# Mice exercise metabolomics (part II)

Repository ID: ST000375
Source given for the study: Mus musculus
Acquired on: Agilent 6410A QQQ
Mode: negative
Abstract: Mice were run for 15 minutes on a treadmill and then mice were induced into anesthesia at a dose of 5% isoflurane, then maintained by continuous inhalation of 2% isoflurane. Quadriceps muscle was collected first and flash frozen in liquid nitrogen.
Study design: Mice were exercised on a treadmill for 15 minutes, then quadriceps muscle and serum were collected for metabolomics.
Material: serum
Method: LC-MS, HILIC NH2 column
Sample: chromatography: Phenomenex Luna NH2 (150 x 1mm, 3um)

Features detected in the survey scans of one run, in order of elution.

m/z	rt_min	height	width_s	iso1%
595.008	16.81	1.1e3	8	-
421.038	16.81	7.8e2	6	-
347.069	16.83	1.5e3	9	-
488.287	16.83	8.4e2	17	-
283.268	16.85	2.2e3	43	-
121.032	16.88	1.9e3	9	-
195.037	16.88	8.2e2	32	-
165.025	16.90	1.6e3	10	-
143.113	16.90	1.5e3	18	-
199.171	16.90	7.2e2	5	-
199.808	16.91	1.6e3	19	-
311.913	16.91	9.2e2	26	-
116.964	16.91	7.0e2	13	-
174.061	16.91	6.8e2	30	-
310.907	16.93	2.0e3	58	-
173.961	16.93	1.6e3	32	-
272.885	16.93	1.5e3	10	-
290.910	16.93	8.9e2	5	-
196.910	16.95	1.6e3	26	-
311.909	16.95	1.5e3	20	-
339.038	16.95	8.8e2	17	-
449.293	16.95	8.3e2	31	-
137.030	16.96	1.0e3	8	-
211.935	16.96	9.4e2	42	-
227.205	16.96	7.3e2	34	-
440.873	16.98	7.5e2	24	-
176.046	17.00	1.2e3	11	-
59.017	17.00	9.7e2	12	-
161.846	17.00	7.3e2	43	-
156.949	17.01	8.5e2	18	-
332.919	17.01	6.8e2	13	-
313.909	17.03	7.3e2	11	-
112.940	17.05	1.9e3	8	-
171.139	17.05	9.7e2	13	-
193.057	17.05	7.7e2	24	-
170.837	17.05	7.4e2	18	-
132.870	17.05	7.3e2	17	-
235.184	17.05	6.9e2	20	-
635.361	17.06	9.3e2	54	-
157.127	17.08	1.9e3	85	-
219.849	17.08	1.3e3	33	-
164.841	17.08	8.4e2	50	-
199.174	17.08	7.5e2	36	-
311.912	17.10	1.2e3	9	-
143.110	17.10	1.2e3	31	-
299.823	17.10	1.1e3	29	-
261.059	17.10	1.1e3	18	-
176.049	17.10	1.0e3	20	-
335.905	17.10	9.5e2	38	-
208.076	17.13	7.3e2	8	-
338.897	17.16	8.2e2	6	-
221.846	17.16	7.0e2	17	-
209.066	17.18	8.5e2	9	-
219.852	17.21	1.0e3	5	-
477.266	17.21	7.0e2	16	-
214.917	17.23	1.6e3	42	-
171.143	17.23	1.2e3	101	-
198.961	17.25	1.0e3	9	-
416.274	17.25	7.1e2	10	-
194.914	17.26	2.3e3	7	-
174.957	17.26	1.6e3	5	-
331.924	17.26	7.7e2	5	-
293.897	17.28	7.5e2	10	-
249.038	17.30	1.8e3	27	-
255.825	17.31	1.5e3	34	-
311.911	17.31	9.7e2	11	-
442.870	17.31	8.0e2	24	-
314.915	17.33	1.3e3	10	-
173.964	17.33	1.2e3	10	-
283.266	17.35	2.2e3	9	-
162.842	17.35	2.1e3	51	-
461.272	17.35	9.5e2	30	-
259.929	17.35	7.8e2	10	-
199.807	17.36	1.8e3	82	-
285.103	17.36	9.9e2	31	-
332.919	17.36	9.3e2	20	-
259.924	17.36	7.5e2	12	-
503.279	17.38	1.5e3	107	-
338.898	17.38	1.0e3	37	-
274.882	17.38	9.2e2	7	-
370.874	17.38	8.3e2	8	-
221.843	17.40	8.9e2	14	-
299.820	17.41	1.2e3	8	-
290.913	17.41	1.0e3	58	-
339.036	17.41	9.2e2	15	-
212.934	17.41	7.6e2	37	-
235.928	17.43	7.1e2	24	-
705.994	17.43	6.8e2	36	-
352.862	17.43	6.8e2	17	-
211.935	17.46	1.2e3	47	-
208.075	17.46	8.2e2	9	-
214.920	17.48	1.8e3	13	-
173.963	17.48	1.3e3	8	-
219.850	17.48	1.2e3	13	-
311.915	17.48	9.9e2	9	-
365.890	17.48	7.7e2	29	-
195.040	17.48	7.4e2	6	-
115.080	17.50	1.2e3	18	-
219.846	17.50	1.1e3	9	-
283.269	17.51	1.7e3	11	-
314.909	17.51	1.4e3	51	-
313.914	17.51	9.8e2	6	-
339.040	17.51	7.8e2	9	-
141.021	17.51	7.1e2	30	-
366.893	17.53	1.8e3	37	-
276.936	17.53	6.9e2	50	-
257.926	17.55	1.0e3	21	-
209.940	17.56	2.2e3	8	-
335.907	17.56	9.9e2	15	-
461.277	17.56	8.9e2	12	-
449.294	17.56	7.2e2	35	-
212.938	17.56	7.2e2	5	-
255.827	17.58	1.7e3	37	-
174.956	17.58	1.6e3	16	-
352.864	17.58	8.5e2	9	-
477.268	17.58	7.1e2	11	-
211.067	17.60	6.8e2	7	-
270.897	17.61	9.1e2	18	-
195.036	17.61	8.5e2	5	-
273.885	17.63	1.3e3	19	-
116.931	17.63	1.2e3	14	-
270.935	17.65	8.9e2	16	-
136.894	17.66	1.8e3	16	-
195.908	17.66	1.5e3	5	-
350.864	17.66	1.2e3	16	-
176.900	17.66	1.1e3	16	-
285.099	17.66	8.3e2	7	-
209.067	17.66	7.4e2	9	-
274.885	17.68	1.2e3	17	-
257.821	17.70	1.7e3	15	-
635.359	17.70	1.0e3	74	-
256.239	17.70	9.9e2	55	-
259.921	17.70	8.7e2	8	-
212.937	17.70	8.6e2	7	-
440.875	17.70	7.4e2	40	-
366.889	17.71	1.7e3	14	-
433.300	17.71	1.1e3	14	-
115.080	17.71	1.1e3	29	-
352.862	17.71	8.3e2	21	-
193.058	17.75	7.8e2	29	-
250.983	17.75	7.0e2	12	-
488.285	17.76	9.0e2	54	-
174.958	17.78	1.7e3	58	-
294.890	17.78	6.9e2	15	-
513.298	17.78	6.9e2	31	-
366.895	17.80	1.4e3	9	-
338.903	17.80	8.4e2	14	-
489.281	17.83	1.4e3	128	-
318.890	17.83	6.8e2	18	-
235.183	17.85	7.7e2	31	-
174.064	17.85	7.0e2	13	-
173.961	17.86	1.5e3	20	-
161.844	17.86	7.0e2	54	-
283.270	17.88	2.2e3	12	22
136.940	17.88	2.0e3	115	-
274.882	17.88	9.4e2	15	-
477.263	17.88	8.4e2	16	-
366.891	17.90	1.7e3	38	24
370.871	17.90	8.3e2	90	-
249.040	17.91	1.8e3	43	-
176.050	17.91	1.3e3	32	-
193.059	17.91	1.1e3	24	-
270.901	17.91	7.9e2	9	-
198.957	17.93	1.0e3	54	-
449.290	17.93	7.6e2	16	-
313.909	17.93	7.1e2	22	-
335.798	17.93	6.9e2	36	-
299.823	17.95	1.2e3	40	-
285.104	17.95	9.6e2	17	-
339.036	17.95	8.1e2	31	-
261.062	17.96	8.4e2	4	-
440.873	17.98	9.4e2	29	35
156.952	17.98	7.0e2	10	-
214.917	18.00	2.0e3	40	-
143.110	18.00	1.1e3	50	-
294.894	18.00	6.9e2	37	-
219.849	18.01	1.0e3	11	-
212.931	18.01	9.1e2	25	-
259.923	18.01	8.3e2	33	-
221.845	18.01	7.6e2	17	-
347.044	18.03	1.8e3	8	-
330.923	18.03	1.7e3	95	-
209.068	18.03	7.0e2	13	-
268.905	18.05	1.5e3	47	-
325.023	18.05	1.3e3	73	-
290.909	18.05	1.1e3	27	-
164.839	18.06	7.8e2	53	-
350.858	18.06	7.6e2	11	-
162.842	18.08	2.0e3	42	-
283.267	18.10	1.9e3	50	-
330.923	18.10	1.7e3	31	-
313.912	18.10	1.1e3	37	-
505.277	18.10	1.0e3	40	-
261.059	18.11	1.0e3	12	-
474.845	18.11	7.2e2	80	-
260.922	18.11	7.1e2	36	-
501.269	18.13	9.3e2	133	-
121.031	18.13	8.3e2	32	-
332.920	18.15	9.6e2	46	-
272.883	18.18	1.6e3	8	-
442.871	18.18	7.2e2	24	-
311.911	18.20	1.2e3	56	-
115.077	18.20	8.6e2	8	-
339.033	18.20	8.1e2	8	-
352.860	18.20	7.6e2	23	-
276.931	18.21	7.5e2	24	-
335.904	18.23	1.2e3	54	-
249.038	18.25	1.8e3	20	-
173.959	18.25	1.4e3	22	-
219.846	18.25	1.1e3	20	-
274.883	18.26	1.1e3	18	-
259.923	18.26	9.3e2	7	-
289.912	18.30	1.3e3	60	-
285.100	18.30	8.9e2	11	-
193.055	18.30	7.3e2	10	-
433.297	18.31	1.3e3	53	-
338.897	18.31	8.2e2	19	-
255.827	18.33	1.7e3	10	-
461.274	18.33	1.1e3	38	-
221.845	18.33	9.0e2	17	-
257.820	18.35	1.5e3	26	-
255.823	18.36	1.8e3	9	-
196.906	18.36	1.7e3	63	-
314.909	18.36	1.5e3	50	-
211.935	18.36	8.8e2	12	-
59.016	18.36	8.1e2	16	-
337.901	18.38	1.3e3	95	-
155.948	18.38	9.0e2	5	-
444.241	18.38	8.7e2	37	-
290.908	18.38	8.2e2	7	-
477.263	18.38	8.2e2	25	-
208.073	18.38	8.0e2	7	-
396.868	18.40	1.7e3	100	-
171.143	18.40	8.6e2	5	-
414.877	18.40	7.2e2	20	-
268.901	18.41	1.0e3	5	-
705.992	18.43	2.1e3	3	-
141.019	18.43	1.3e3	3	-
261.059	18.43	1.1e3	10	-
1031.982	18.43	1.1e3	3	-
880.024	18.43	1.1e3	12	-
637.352	18.45	6.9e2	81	-
505.286	18.50	6.9e2	13	-
366.895	18.53	1.4e3	6	-
59.020	18.53	8.8e2	6	-
635.364	18.55	9.1e2	10	-
160.845	18.56	2.2e3	44	-
141.023	18.56	8.3e2	6	-
211.936	18.56	8.1e2	12	-
233.067	18.56	7.6e2	13	-
248.050	18.56	7.4e2	9	-
136.941	18.58	2.0e3	41	-
196.909	18.58	1.6e3	11	-
219.849	18.58	1.2e3	38	-
199.174	18.58	8.4e2	8	-
442.870	18.58	8.2e2	9	-
235.925	18.58	7.8e2	10	-
880.024	18.58	7.3e2	64	-
1040.032	18.58	6.9e2	10	-
339.036	18.58	6.8e2	6	-
325.026	18.60	9.2e2	12	-
370.871	18.60	7.9e2	8	-
331.925	18.60	7.8e2	7	-
259.926	18.60	7.3e2	6	-
249.041	18.61	1.6e3	8	-
129.024	18.63	1.8e3	9	-
117.023	18.63	1.6e3	6	-
299.826	18.63	1.0e3	11	-
147.034	18.63	1.0e3	8	-
154.998	18.65	2.2e3	6	-
505.278	18.65	6.8e2	20	-
162.844	18.66	2.1e3	13	-
620.022	18.66	1.9e3	9	25
371.977	18.66	1.8e3	17	-
764.048	18.66	8.4e2	7	-
111.012	18.68	1.9e3	13	-
338.903	18.70	9.5e2	7	-
164.839	18.71	8.1e2	35	-
374.973	18.71	8.0e2	15	-
179.032	18.73	1.6e3	9	-
198.959	18.73	1.2e3	19	-
373.974	18.73	1.1e3	21	-
208.073	18.73	1.0e3	28	-
450.950	18.73	1.0e3	19	-
430.120	18.73	7.9e2	7	-
196.038	18.75	2.2e3	9	-
416.105	18.75	1.7e3	8	-
173.960	18.75	1.4e3	22	-
455.972	18.75	1.1e3	10	-
444.241	18.75	8.9e2	29	-
89.045	18.75	7.0e2	9	-
199.046	18.76	1.4e3	5	-
293.997	18.76	1.3e3	7	-
411.080	18.76	1.1e3	14	-
257.820	18.78	1.7e3	17	-
503.279	18.78	1.6e3	52	-
134.899	18.78	1.6e3	52	-
143.110	18.78	1.2e3	32	-
285.104	18.78	9.9e2	34	-
425.093	18.78	7.4e2	16	-
59.017	18.78	7.4e2	37	-
461.272	18.81	1.0e3	19	-
248.045	18.81	6.8e2	12	-
249.041	18.83	1.3e3	10	-
259.922	18.83	1.3e3	37	-
129.024	18.83	7.8e2	9	-
157.126	18.85	2.0e3	44	-
257.823	18.85	1.5e3	22	-
982.998	18.85	1.4e3	19	-
442.871	18.85	7.4e2	28	-
297.827	18.86	1.6e3	25	-
199.809	18.86	1.3e3	23	-
433.297	18.86	1.2e3	26	30
337.899	18.86	1.1e3	15	-
116.965	18.86	7.7e2	23	-
115.079	18.88	1.1e3	42	-
325.022	18.88	9.3e2	25	-
488.285	18.88	9.1e2	32	-
196.980	18.90	2.2e3	9	-
337.903	18.90	1.2e3	24	-
806.990	18.90	7.9e2	84	-
417.094	18.91	9.4e2	13	-
134.894	18.93	1.2e3	7	-
311.910	18.93	1.2e3	23	-
293.894	18.93	9.2e2	31	-
274.883	18.93	9.0e2	27	-
461.278	18.95	8.9e2	15	-
255.826	18.96	1.8e3	44	-
290.908	18.96	1.0e3	14	-
461.270	18.98	9.2e2	9	-
489.282	19.01	1.4e3	54	-
335.905	19.01	1.4e3	55	-
257.928	19.03	1.5e3	44	-
289.911	19.03	1.4e3	31	-
635.358	19.03	9.3e2	149	-
171.142	19.05	1.1e3	75	-
276.932	19.05	8.1e2	14	-
248.975	19.06	2.2e3	32	-
249.038	19.06	1.4e3	16	-
515.286	19.06	7.2e2	59	-
365.892	19.08	8.8e2	19	-
314.909	19.10	1.5e3	47	-
268.904	19.10	1.1e3	30	-
155.951	19.10	7.8e2	13	-
272.887	19.11	1.6e3	28	-
256.240	19.11	8.1e2	41	-
297.825	19.13	1.8e3	18	-
173.962	19.13	1.5e3	36	-
290.913	19.13	9.5e2	22	-
214.918	19.15	2.0e3	27	-
115.081	19.15	9.8e2	11	-
199.173	19.15	7.4e2	26	-
283.268	19.16	2.2e3	53	18
366.890	19.16	1.7e3	34	26
212.935	19.16	8.0e2	22	-
257.822	19.18	1.5e3	15	-
461.271	19.18	1.0e3	10	-
134.895	19.18	1.0e3	11	-
221.846	19.18	9.4e2	41	-
208.075	19.18	9.0e2	8	-
209.937	19.20	2.1e3	31	-
249.040	19.20	1.5e3	12	-
332.920	19.20	1.0e3	12	-
327.022	19.20	6.8e2	15	-
211.935	19.21	8.6e2	28	-
141.021	19.21	6.9e2	29	-
313.913	19.28	9.7e2	9	-
440.882	19.28	8.5e2	6	-
166.981	19.30	2.2e3	4	-
136.942	19.31	1.9e3	4	-
322.933	19.31	1.4e3	7	-
259.820	19.31	7.4e2	28	-
194.913	19.33	2.0e3	4	-
419.925	19.33	8.4e2	7	-
362.044	19.33	7.5e2	7	-
227.948	19.35	2.2e3	7	-
248.977	19.35	2.0e3	7	-
156.944	19.35	1.7e3	7	-
174.958	19.35	1.6e3	55	-
143.113	19.35	1.2e3	7	-
199.809	19.35	1.2e3	8	-
115.081	19.35	1.2e3	45	-
479.889	19.35	8.7e2	13	-
488.286	19.35	8.6e2	60	-
505.276	19.35	7.2e2	32	-
160.846	19.36	1.9e3	7	-
268.907	19.36	9.4e2	9	-
195.813	19.38	2.1e3	5	-
157.126	19.38	1.4e3	30	-
332.921	19.40	1.1e3	8	-
274.886	19.40	8.1e2	12	-
449.292	19.40	8.0e2	77	-
311.911	19.41	1.3e3	5	-
219.851	19.41	1.0e3	8	-
1040.038	19.41	8.6e2	116	-
365.893	19.41	7.5e2	22	-
136.939	19.43	2.1e3	5	-
297.826	19.43	1.6e3	9	-
299.826	19.43	1.2e3	8	-
352.862	19.43	7.7e2	15	-
